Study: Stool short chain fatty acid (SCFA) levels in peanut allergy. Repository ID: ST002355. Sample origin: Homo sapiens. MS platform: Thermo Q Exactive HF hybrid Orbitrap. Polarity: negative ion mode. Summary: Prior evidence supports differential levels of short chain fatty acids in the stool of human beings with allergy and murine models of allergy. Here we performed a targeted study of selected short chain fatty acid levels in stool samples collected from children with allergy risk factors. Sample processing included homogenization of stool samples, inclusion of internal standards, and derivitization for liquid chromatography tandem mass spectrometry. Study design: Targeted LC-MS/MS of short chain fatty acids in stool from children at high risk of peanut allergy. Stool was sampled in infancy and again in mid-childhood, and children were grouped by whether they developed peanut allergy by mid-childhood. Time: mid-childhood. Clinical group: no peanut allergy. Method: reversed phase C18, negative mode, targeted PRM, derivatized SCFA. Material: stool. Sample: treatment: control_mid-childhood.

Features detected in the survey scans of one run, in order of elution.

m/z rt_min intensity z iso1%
163.0393 4.74 6.4e3 - -
278.0397 4.74 6.3e3 - -
224.8829 4.74 5.8e3 - -
226.9114 4.74 5.3e3 - -
264.9288 4.74 4.8e3 - -
271.9021 4.75 7.4e3 - -
295.9056 4.75 7.1e3 - -
299.8415 4.75 5.5e3 - -
154.9229 4.75 4.9e3 - -
237.8976 4.75 4.8e3 - -
169.0863 4.76 6.2e3 - -
168.9196 4.76 6.2e3 - -
227.9667 4.76 6.1e3 - -
320.8646 4.76 5.6e3 - -
455.2422 4.76 1.5e4 - -
427.1316 4.76 1.3e4 - -
249.9050 4.76 6.6e3 - -
214.9703 4.76 5.6e3 - -
190.9042 4.76 5.3e3 - -
184.8951 4.77 6.2e3 - -
296.8907 4.77 6.0e3 - -
226.8996 4.77 5.6e3 - -
216.9370 4.77 5.5e3 - -
244.9604 4.77 5.2e3 - -
192.9706 4.77 8.7e3 - -
255.9220 4.77 8.4e3 - -
198.8849 4.77 6.4e3 - -
283.9545 4.77 5.5e3 - -
186.8875 4.77 5.2e3 - -
390.8926 4.77 5.2e3 - -
341.8665 4.77 5.3e3 - -
265.9280 4.78 6.9e3 - -
366.8703 4.78 5.1e3 - -
213.8874 4.78 4.8e3 - -
422.9456 4.78 5.4e3 - -
437.8939 4.78 4.7e3 - -
155.0454 4.79 6.0e3 - -
292.8706 4.79 5.8e3 - -
222.9616 4.79 7.5e3 - -
255.8223 4.79 6.7e3 - -
264.9287 4.79 6.1e3 - -
188.9495 4.79 5.6e3 - -
230.7663 4.79 5.3e3 - -
174.9964 4.80 2.4e4 - -
199.8992 4.80 2.0e4 - -
235.9903 4.80 1.8e4 - -
174.9155 4.80 1.5e4 - -
181.0156 4.80 1.3e4 - -
207.9839 4.80 9.7e3 - -
180.9306 4.80 7.5e3 - -
207.9758 4.80 6.0e3 - -
160.9147 4.80 5.6e3 - -
185.0427 4.80 5.1e3 - -
224.0676 4.80 2.3e4 - -
222.9194 4.80 7.8e3 - -
240.9247 4.80 7.1e3 - -
228.9941 4.80 6.8e3 - -
441.8932 4.80 6.0e3 - -
483.8548 4.80 5.7e3 - -
314.8744 4.80 5.4e3 - -
154.9457 4.80 5.3e3 - -
274.9606 4.80 4.9e3 - -
268.0579 4.81 1.4e4 - -
303.9503 4.81 8.7e3 - -
240.9029 4.81 7.2e3 - -
230.9000 4.81 7.1e3 - -
319.8896 4.81 6.2e3 - -
481.8773 4.81 5.6e3 - -
300.9195 4.81 5.3e3 - -
363.8764 4.81 4.9e3 - -
224.9133 4.82 1.2e4 - -
341.9060 4.82 6.9e3 - -
344.9795 4.82 6.6e3 - -
231.9555 4.82 6.4e3 - -
434.8735 4.82 5.8e3 - -
165.9299 4.82 5.0e3 - -
186.8875 4.82 4.9e3 - -
166.0138 4.82 8.7e3 - -
204.9366 4.82 5.6e3 - -
201.8947 4.82 4.7e3 - -
270.9488 4.83 6.3e3 - -
160.9147 4.83 5.7e3 - -
383.8519 4.83 4.9e3 - -
296.8906 4.83 7.7e3 - -
155.0706 4.83 5.1e3 - -
475.8603 4.83 5.9e3 - -
408.0821 4.84 1.1e4 - -
183.9126 4.84 6.9e3 - -
252.8839 4.84 6.4e3 - -
301.8783 4.84 5.7e3 - -
324.9429 4.84 5.0e3 - -
306.8592 4.84 5.9e3 - -
185.0426 4.84 5.9e3 - -
192.8900 4.84 5.9e3 - -
476.2330 4.84 5.3e3 - -
320.8913 4.85 5.0e3 - -
379.8399 4.85 4.8e3 - -
166.0135 4.85 8.4e3 - -
318.9525 4.85 7.7e3 - -
414.8905 4.85 7.4e3 - -
155.8734 4.85 7.3e3 - -
197.0428 4.85 7.0e3 - -
257.8193 4.85 6.9e3 - -
400.9099 4.85 6.5e3 - -
209.9290 4.85 4.9e3 - -
366.9311 4.86 9.5e3 - -
282.8800 4.86 6.4e3 - -
236.1040 4.86 6.2e3 - -
237.8976 4.86 5.5e3 - -
250.8843 4.86 5.5e3 - -
316.8877 4.86 1.7e4 - -
230.7663 4.86 7.1e3 - -
294.9152 4.86 6.5e3 - -
244.9603 4.86 5.8e3 - -
213.8729 4.86 5.3e3 - -
320.8646 4.86 6.5e3 - -
456.8794 4.86 6.1e3 - -
310.8579 4.86 5.5e3 - -
224.8828 4.86 5.1e3 - -
281.8551 4.86 5.0e3 - -
163.0393 4.87 7.6e3 - -
227.9667 4.87 6.4e3 - -
303.9323 4.87 7.5e3 - -
349.8427 4.87 5.3e3 - -
296.0891 4.88 1.3e4 - -
287.1868 4.88 7.0e3 - -
325.9068 4.88 6.9e3 - -
263.8896 4.88 6.5e3 - -
288.9149 4.88 5.6e3 - -
214.9702 4.88 5.3e3 - -
284.9547 4.88 6.1e3 - -
160.9147 4.88 5.8e3 - -
300.9195 4.88 5.4e3 - -
250.9158 4.88 5.0e3 - -
239.9351 4.88 4.8e3 - -
365.9026 4.89 6.4e3 - -
184.8954 4.89 5.5e3 - -
194.9663 4.89 5.3e3 - -
314.8743 4.89 7.1e3 - -
383.8519 4.89 6.6e3 - -
171.9404 4.89 6.5e3 - -
232.7640 4.89 5.6e3 - -
189.0164 4.89 5.4e3 - -
186.8875 4.89 5.2e3 - -
180.9289 4.90 1.2e4 - -
168.9196 4.90 7.2e3 - -
333.8779 4.90 4.9e3 - -
283.9544 4.90 6.9e3 - -
155.0454 4.90 6.2e3 - -
215.9264 4.90 5.8e3 - -
204.9366 4.90 5.6e3 - -
186.9335 4.90 4.9e3 - -
209.0664 4.90 4.8e3 - -
231.8713 4.91 6.3e3 - -
264.9288 4.91 5.6e3 - -
189.8885 4.91 7.1e3 - -
405.1036 4.91 6.1e3 - -
207.9854 4.91 6.5e3 - -
481.8773 4.91 5.5e3 - -
214.9484 4.91 5.1e3 - -
365.8496 4.91 5.0e3 - -
174.9973 4.92 2.2e4 - -
166.0137 4.92 9.0e3 - -
332.9325 4.92 7.0e3 - -
376.0558 4.93 6.5e3 - -
270.9488 4.93 5.7e3 - -
384.8755 4.93 9.1e3 - -
240.9248 4.93 7.0e3 - -
324.9429 4.93 6.4e3 - -
347.9425 4.93 5.6e3 - -
344.9795 4.93 5.2e3 - -
341.9061 4.94 6.5e3 - -
391.8887 4.94 4.9e3 - -
196.9464 4.94 9.6e3 - -
154.9274 4.94 8.2e3 - -
384.8628 4.94 5.9e3 - -
236.1040 4.94 5.3e3 - -
339.9125 4.94 5.1e3 - -
166.0132 4.95 1.0e4 - -
213.8874 4.95 6.9e3 - -
422.9456 4.95 5.8e3 - -
456.8796 4.95 5.4e3 - -
192.9324 4.95 5.1e3 - -
199.8993 4.96 1.9e4 - -
290.8738 4.96 6.8e3 - -
254.9266 4.96 6.8e3 - -
154.9458 4.96 5.7e3 - -
274.9606 4.96 4.8e3 - -
181.0156 4.97 1.3e4 - -
244.9604 4.97 6.7e3 - -
308.9074 4.97 5.2e3 - -
186.1130 4.97 5.0e3 - -
393.8504 4.97 4.8e3 - -
305.8611 4.97 5.1e3 - -
249.0303 4.97 4.8e3 - -
174.9961 4.98 2.4e4 - -
235.9901 4.98 1.6e4 - -
198.8850 4.98 8.0e3 - -
261.9200 4.98 7.0e3 - -
195.9244 4.98 5.7e3 - -
194.9663 4.98 5.0e3 - -
165.9299 4.98 4.8e3 - -
243.0104 4.98 6.9e3 - -
447.9100 4.98 5.7e3 - -
419.8888 4.98 5.0e3 - -
232.7640 4.98 5.5e3 - -
256.9373 4.98 5.4e3 - -
268.0943 4.99 9.1e3 - -
154.0138 4.99 5.6e3 - -
284.9548 4.99 5.1e3 - -
303.9323 4.99 7.2e3 - -
281.8551 4.99 6.2e3 - -
333.8957 4.99 6.0e3 - -
155.0454 4.99 5.7e3 - -
169.0863 5.00 5.9e3 - -
257.8194 5.00 4.8e3 - -
376.9043 5.00 6.3e3 - -
317.8926 5.00 5.5e3 - -
288.9149 5.00 5.3e3 - -
264.9288 5.00 4.9e3 - -
433.8373 5.01 5.4e3 - -
250.8842 5.01 5.0e3 - -
295.1051 5.01 6.9e3 - -
395.9618 5.01 6.2e3 - -
300.9195 5.01 5.6e3 - -
274.9606 5.01 5.5e3 - -
289.0947 5.02 2.1e4 - -
182.9211 5.02 2.0e4 - -
290.8738 5.02 7.4e3 - -
242.8759 5.02 7.2e3 - -
292.8706 5.02 5.7e3 - -
155.8733 5.02 6.9e3 - -
186.8876 5.02 5.3e3 - -
224.8828 5.02 4.9e3 - -
360.1055 5.02 1.9e4 - -
165.9299 5.02 5.6e3 - -
227.9667 5.02 5.4e3 - -
265.9279 5.02 5.4e3 - -
481.8772 5.03 5.6e3 - -
225.0618 5.03 5.9e3 - -
257.8193 5.03 5.9e3 - -
256.9373 5.03 5.3e3 - -
235.8614 5.04 1.6e4 - -
189.8702 5.04 5.8e3 - -
237.9076 5.04 5.8e3 - -
300.9322 5.04 5.5e3 - -
191.1073 5.04 5.5e3 - -
155.0454 5.04 5.5e3 - -
169.0863 5.04 5.3e3 - -
166.0138 5.04 7.6e3 - -
228.9941 5.04 6.7e3 - -
334.8809 5.04 5.7e3 - -
204.9366 5.05 7.2e3 - -
423.8435 5.05 6.8e3 - -
164.8948 5.05 6.5e3 - -
226.1105 5.05 6.5e3 - -
441.8933 5.05 5.9e3 - -
211.9079 5.05 5.6e3 - -
168.9053 5.05 5.2e3 - -
215.9264 5.05 5.1e3 - -
171.9404 5.05 7.2e3 - -
259.0839 5.05 7.1e3 - -
390.8924 5.05 6.6e3 - -
356.9243 5.05 5.6e3 - -
456.8794 5.05 5.3e3 - -
264.9288 5.05 5.1e3 - -
365.8893 5.06 1.5e4 - -
216.9370 5.06 7.0e3 - -
314.8743 5.06 6.8e3 - -
333.8959 5.06 6.6e3 - -
162.9817 5.06 4.9e3 - -
199.8990 5.06 1.4e4 - -
342.9480 5.06 8.2e3 - -
400.9099 5.06 7.0e3 - -
334.1162 5.06 5.7e3 - -
470.2666 5.07 7.9e3 - -
254.9417 5.07 7.7e3 - -
250.8843 5.07 6.2e3 - -
186.9334 5.07 5.9e3 - -
294.9151 5.07 5.6e3 - -
226.9006 5.07 7.4e3 - -
168.0019 5.07 6.1e3 - -
192.9323 5.08 5.4e3 - -
427.1475 5.08 9.1e3 - -
385.8681 5.08 6.1e3 - -
422.9456 5.08 6.0e3 - -
339.9124 5.08 4.8e3 - -
199.8991 5.09 1.4e4 - -
207.0509 5.09 6.6e3 - -
327.8599 5.09 5.9e3 - -
218.9632 5.09 4.8e3 - -
235.9918 5.09 1.5e4 - -
181.0162 5.09 1.1e4 - -
207.9846 5.09 6.8e3 - -
173.1178 5.10 6.9e3 - -
243.0117 5.10 6.8e3 - -
303.9502 5.10 6.8e3 - -
283.9544 5.10 6.3e3 - -
244.9604 5.10 5.9e3 - -
177.9516 5.10 5.7e3 - -
280.9384 5.10 5.4e3 - -
363.8763 5.10 5.3e3 - -
224.8828 5.10 4.9e3 - -
460.8575 5.10 6.1e3 - -
199.9209 5.10 6.0e3 - -
239.9351 5.10 5.4e3 - -
481.8772 5.10 5.1e3 - -
276.9800 5.10 5.0e3 - -
384.8627 5.11 6.4e3 - -
341.9061 5.11 5.4e3 - -
186.9334 5.11 5.1e3 - -
199.8991 5.11 1.2e4 - -
183.9126 5.11 7.4e3 - -
323.9386 5.11 7.1e3 - -
447.9100 5.11 6.7e3 - -
153.0297 5.11 6.2e3 - -
174.9141 5.12 2.5e4 - -
263.8895 5.12 7.0e3 - -
182.9211 5.12 2.4e4 - -
323.1002 5.12 7.2e3 - -
197.0428 5.12 6.9e3 - -
387.8763 5.12 5.3e3 - -
284.9323 5.12 4.8e3 - -
290.9715 5.12 4.8e3 - -
343.8940 5.13 7.1e3 - -
300.9199 5.13 6.4e3 - -
359.8531 5.13 6.0e3 - -
303.9323 5.13 6.0e3 - -
243.0124 5.13 5.3e3 - -
215.9264 5.13 6.2e3 - -
214.9484 5.14 5.9e3 - -
383.8519 5.14 5.7e3 - -
292.8706 5.14 5.1e3 - -
174.9142 5.15 2.4e4 - -
390.8925 5.15 6.0e3 - -
190.9041 5.15 5.7e3 - -
191.1073 5.15 5.7e3 - -
189.8702 5.15 5.6e3 - -
226.9006 5.15 4.9e3 - -
154.9457 5.15 4.9e3 - -
199.8990 5.15 1.2e4 - -
180.8128 5.15 7.8e3 - -
318.9526 5.15 6.5e3 - -
414.8906 5.15 5.4e3 - -
173.9364 5.15 5.2e3 - -
344.9795 5.15 5.2e3 - -
365.0042 5.16 8.5e3 - -
397.9728 5.16 1.5e4 - -
396.9543 5.16 6.2e3 - -
271.9022 5.16 5.9e3 - -
308.9074 5.16 5.7e3 - -
332.0639 5.16 5.3e3 - -
237.8975 5.16 5.2e3 - -
461.0248 5.16 3.0e4 - -
467.0414 5.16 2.9e4 - -
377.0720 5.16 2.8e4 - -
301.0527 5.16 2.1e4 - -
389.0254 5.16 2.0e4 - -
348.0566 5.16 1.9e4 - -
387.9442 5.16 1.1e4 - -
196.9463 5.16 9.2e3 - -
381.0150 5.16 6.7e3 - -
389.9412 5.16 6.3e3 - -
350.1475 5.16 6.1e3 - -
192.8900 5.16 5.9e3 - -
204.9366 5.16 5.7e3 - -
361.9676 5.17 2.7e4 - -
235.9923 5.17 8.8e3 - -
181.0170 5.17 7.0e3 - -
199.9209 5.17 6.3e3 - -
363.9650 5.17 5.9e3 - -
326.8547 5.17 4.8e3 - -
323.0347 5.18 1.2e4 - -
430.9912 5.18 7.0e3 - -
416.0444 5.18 6.8e3 - -
363.0038 5.18 6.4e3 - -
383.0286 5.18 6.3e3 - -
162.9817 5.18 6.0e3 - -
457.9843 5.18 5.6e3 - -
207.9757 5.18 5.0e3 - -
324.9085 5.18 4.9e3 - -
174.9959 5.18 2.1e4 - -
361.0466 5.18 1.9e4 - -
199.8993 5.18 1.5e4 - -
235.9894 5.18 1.5e4 - -
181.0151 5.18 1.2e4 - -
189.0528 5.18 7.6e3 - -
364.9727 5.18 7.5e3 - -
423.8435 5.18 6.8e3 - -
160.9147 5.18 5.4e3 - -
362.9756 5.19 2.9e4 - -
154.9274 5.19 7.2e3 - -
243.0096 5.19 6.4e3 - -
323.9096 5.19 6.8e3 - -
329.8389 5.19 5.6e3 - -
222.9194 5.19 5.6e3 - -
228.9941 5.20 6.7e3 - -
192.8900 5.20 5.4e3 - -
166.0138 5.20 7.1e3 - -
274.9606 5.20 6.1e3 - -
